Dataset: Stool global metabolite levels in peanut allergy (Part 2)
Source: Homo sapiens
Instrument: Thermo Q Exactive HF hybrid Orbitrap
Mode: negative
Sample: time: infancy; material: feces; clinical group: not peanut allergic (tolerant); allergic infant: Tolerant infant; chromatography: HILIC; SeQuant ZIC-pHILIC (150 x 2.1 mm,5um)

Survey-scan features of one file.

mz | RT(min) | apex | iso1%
161.008 | 5.71 | 4.7e4 | -
129.092 | 5.71 | 3.5e4 | -
220.064 | 5.74 | 1.0e5 | -
222.044 | 5.74 | 1.0e5 | -
225.087 | 5.74 | 9.0e4 | -
261.134 | 5.74 | 8.4e4 | -
267.146 | 5.74 | 6.4e4 | -
187.061 | 5.74 | 5.6e4 | -
213.088 | 5.74 | 4.3e4 | -
236.056 | 5.74 | 4.0e4 | -
133.050 | 5.74 | 3.7e4 | -
318.167 | 5.76 | 1.7e5 | 19
83.013 | 5.76 | 1.7e5 | -
116.071 | 5.76 | 6.2e4 | -
95.979 | 5.76 | 5.8e4 | -
383.044 | 5.76 | 4.8e4 | -
160.033 | 5.76 | 3.9e4 | -
211.061 | 5.78 | 2.1e5 | 11
106.040 | 5.78 | 8.5e4 | -
311.077 | 5.78 | 8.5e4 | -
103.998 | 5.78 | 5.4e4 | -
394.135 | 5.78 | 5.3e4 | -
96.969 | 5.78 | 5.2e4 | -
135.011 | 5.78 | 3.6e4 | -
126.996 | 5.81 | 1.1e5 | -
186.040 | 5.81 | 8.1e4 | -
224.041 | 5.81 | 6.8e4 | -
172.994 | 5.81 | 6.5e4 | -
103.058 | 5.81 | 6.1e4 | -
143.071 | 5.81 | 4.6e4 | -
129.018 | 5.81 | 3.9e4 | -
278.114 | 5.81 | 3.7e4 | -
177.040 | 5.83 | 6.3e4 | -
227.103 | 5.83 | 6.1e4 | -
168.066 | 5.83 | 5.6e4 | -
156.066 | 5.83 | 3.9e4 | -
164.035 | 5.83 | 3.5e4 | -
97.029 | 5.85 | 5.7e4 | -
138.019 | 5.85 | 4.3e4 | -
169.537 | 5.85 | 3.8e4 | -
